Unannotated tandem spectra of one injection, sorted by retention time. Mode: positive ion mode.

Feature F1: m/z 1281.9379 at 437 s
104.1071|9 184.0731|100
185.0751|4 524.3712|40
525.3735|7 758.5721|25
759.5685|13 760.5752|7
780.5524|10 1281.9418|10

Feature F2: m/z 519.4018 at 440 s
104.1080|12 107.0864|8
109.0972|8 131.0862|7
135.0814|9 135.1123|9
149.0973|11 163.1460|7
184.0729|100 257.1943|8
319.1895|7 337.2012|13
478.3395|14 479.3307|8

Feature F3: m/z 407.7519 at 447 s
124.9981|21 140.9834|13
157.0128|11 163.0132|31
174.9907|11 181.0267|14
184.0736|100 185.0102|14
189.0046|29 203.0216|13
205.0225|11 264.2653|11
334.1690|17 335.1656|17

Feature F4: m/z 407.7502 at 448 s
86.0945|16 125.0005|34
163.0141|41 169.0154|15
176.9876|18 181.0252|16
184.0726|100 185.0110|25
189.0057|36 199.0220|24
201.0241|14 264.2653|27
334.1698|26 335.1690|36

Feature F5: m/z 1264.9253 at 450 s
146.9814|16 184.0719|30
185.0763|4 508.3736|4
597.4855|13 598.4894|5
721.4774|18 722.4792|15
758.5692|9 759.5720|5
780.5511|100 781.5526|39
782.5578|9

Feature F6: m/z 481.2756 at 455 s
95.0850|6 105.0683|6
195.0624|6 223.0667|9
225.0428|12 226.0392|5
299.0625|16 300.0646|9
425.2269|6 426.2117|6
429.3272|5 478.3335|6
479.2601|14 481.2748|100

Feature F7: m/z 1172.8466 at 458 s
146.9806|28 184.0716|56
185.0746|5 575.5061|7
597.4817|28 598.4905|18
721.4739|33 722.4854|17
723.5029|3 758.5501|7
780.5548|100 781.5526|52
782.5580|17 806.5751|8

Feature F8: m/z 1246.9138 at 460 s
146.9796|10 184.0722|73
185.0766|5 597.4841|18
598.4809|6 721.4766|27
722.4813|13 723.4890|3
758.5639|17 759.5662|6
780.5487|100 781.5533|45
782.5582|11 783.5602|4

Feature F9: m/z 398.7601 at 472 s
124.9979|27 149.1329|8
163.0143|21 181.0219|9
184.0717|42 313.2043|9
319.1414|9 319.1960|59
320.1992|13 331.2164|10
337.2025|100 338.2061|24
339.2211|12 355.2257|13

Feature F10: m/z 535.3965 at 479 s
119.0839|4 131.0826|5
184.0724|9 219.1361|7
221.1420|4 281.1743|5
307.1052|5 337.2019|14
339.2495|100 340.2544|21
419.2469|4 478.3245|7
533.3877|5 535.3992|15

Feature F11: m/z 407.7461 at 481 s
125.0014|31 131.0006|9
143.0026|13 163.0137|33
169.0167|12 183.0329|9
184.0750|100 185.0187|9
189.0082|22 203.0269|14
225.0446|12 240.0999|12
264.2694|17 334.1706|14

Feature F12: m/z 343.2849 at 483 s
124.9977|18 149.1091|6
184.0423|6 184.0722|100
264.2669|55 265.2700|6

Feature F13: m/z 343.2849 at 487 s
86.0957|5 125.0000|20
169.1019|3 184.0717|100
185.0755|4 264.2661|42
265.2682|6

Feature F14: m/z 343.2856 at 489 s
86.0959|6 104.1068|4
124.9995|27 126.0014|4
184.0729|100 264.2674|53
265.2715|20

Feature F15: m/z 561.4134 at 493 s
105.0714|7 135.0783|5
165.0882|5 184.0964|4
281.1728|9 283.1900|7
337.2316|22 338.2407|8
339.2458|12 358.1672|5
478.3353|6 506.3615|7
559.3959|24 561.4153|100

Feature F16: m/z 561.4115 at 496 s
165.1257|3 184.0732|3
231.0598|2 247.1633|3
281.1679|5 283.1672|3
283.1952|4 337.2350|13
339.2466|7 506.3501|3
543.4059|2 558.3721|2
559.4076|8 561.4118|100

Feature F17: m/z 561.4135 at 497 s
124.9997|4 139.0376|4
169.0451|4 241.0685|5
247.1442|3 281.1757|13
283.1819|5 337.2273|4
337.2564|3 339.2551|15
340.2694|4 410.8093|3
559.4030|6 561.4135|100

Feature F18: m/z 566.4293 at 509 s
241.0233|5 247.1653|11
283.1879|11 284.1922|6
339.2501|100 340.2545|68
341.2556|6 341.3032|6
415.2368|7 433.2472|13
434.2450|5 435.2405|7
563.4241|19 564.4286|15

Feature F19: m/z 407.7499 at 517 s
86.0956|13 124.9974|31
161.0093|11 163.0140|26
169.0081|9 181.0230|8
184.0717|100 185.0137|18
185.0772|8 186.9910|8
189.0077|14 195.0654|8
264.2660|19 334.1676|8

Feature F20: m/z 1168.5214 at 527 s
145.0656|7 147.0470|6
184.0725|34 185.0753|6
286.1315|33 287.1363|7
298.1329|5 299.1382|100
300.1425|27 584.2616|76
585.2648|33 586.2770|10
746.4747|5 782.5566|6

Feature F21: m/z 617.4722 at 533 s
264.2729|8 265.2699|8
311.9371|4 319.2239|4
335.2137|7 337.2343|29
339.2507|48 340.2529|8
455.9858|5 477.9911|6
540.0053|6 558.0129|5
615.4594|7 617.4771|100

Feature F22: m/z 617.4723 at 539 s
93.0619|10 165.1305|10
184.0714|14 335.2225|23
337.2357|34 338.2368|12
339.2473|44 455.9982|9
477.9843|13 615.4690|18
617.4753|100

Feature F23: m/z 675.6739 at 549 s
95.0869|4 114.0876|3
149.1309|4 167.1390|3
184.0734|100 185.0772|8
226.2173|4 254.2447|5
303.3050|8 321.3116|11
322.3184|4 338.3396|28
339.3485|5

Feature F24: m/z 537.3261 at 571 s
147.1148|6 253.0409|100
281.2940|7 282.2778|43
283.2758|14 299.3070|10
309.1039|83 310.1098|22
363.1741|10 365.1681|65
366.1670|22 421.2236|6
422.2355|6 499.2749|11

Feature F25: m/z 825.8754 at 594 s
89.0590|5 124.9962|4
133.0851|6 145.0694|7
147.0466|22 184.0720|100
185.0771|7 190.0880|5
191.0704|5 211.1342|4
227.0421|5 305.9816|5
823.5652|4 825.8761|20

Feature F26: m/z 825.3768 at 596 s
133.0832|10 146.9744|9
147.0370|11 167.0515|7
177.1070|10 184.0726|100
185.0774|10 191.0735|7
221.1140|8 283.1665|7
305.9774|10 822.3250|6
823.5527|9 825.3801|22

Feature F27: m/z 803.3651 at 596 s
146.9812|39 147.0440|10
164.9928|7 184.0728|100
185.0753|14 601.5219|18
621.4857|25 622.4819|8
623.5000|32 624.5032|10
745.4799|16 746.4763|7
747.4977|21 748.5027|7

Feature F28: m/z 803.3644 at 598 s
86.0933|4 146.9810|47
147.0448|7 184.0734|100
185.0778|8 213.1127|4
491.2503|4 599.5060|3
601.5153|12 621.4816|14
623.5020|29 624.4984|5
745.4658|4 747.4955|13

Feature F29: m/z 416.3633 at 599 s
122.0734|6 150.0693|13
151.0740|100 152.0824|14
164.0841|3 177.0921|10
179.0668|3 191.1079|32
192.1111|5 205.1223|5
416.3586|13

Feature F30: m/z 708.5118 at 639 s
439.1994|15 495.2641|100
496.2715|28 497.2692|7
551.3286|88 552.2715|5
552.3298|43 553.3322|7
607.3901|85 608.3929|35
609.3922|8 663.4556|52
664.4569|29 665.4537|5

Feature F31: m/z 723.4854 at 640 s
439.2042|11 495.2639|65
496.2660|16 497.2693|4
551.3264|53 552.3300|21
607.3901|50 608.3959|16
609.3968|5 663.4555|24
664.4606|16 685.3303|5
685.4351|100 686.4335|29

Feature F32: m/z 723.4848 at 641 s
439.2017|11 440.2039|3
495.2634|61 496.2687|22
551.3293|52 552.3309|19
553.3361|3 607.3901|37
608.3912|14 609.3949|4
663.4517|23 664.4546|9
685.4341|100 686.4402|25

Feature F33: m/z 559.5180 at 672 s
557.4050|5 559.5155|100

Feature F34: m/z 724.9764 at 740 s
582.0139|13 602.0195|10
663.9479|6 681.9553|14
683.9504|23 684.9576|6
685.9510|8 701.9605|100
702.9592|14 703.9592|53
704.9554|4 711.9576|21
713.9511|8 724.9753|8

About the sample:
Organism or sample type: Homo sapiens
Mass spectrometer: maXis
Sample: material: plasma
Title: S aureus infection biomarkers
